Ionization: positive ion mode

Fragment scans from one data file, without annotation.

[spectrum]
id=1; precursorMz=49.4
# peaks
49.4:1.00
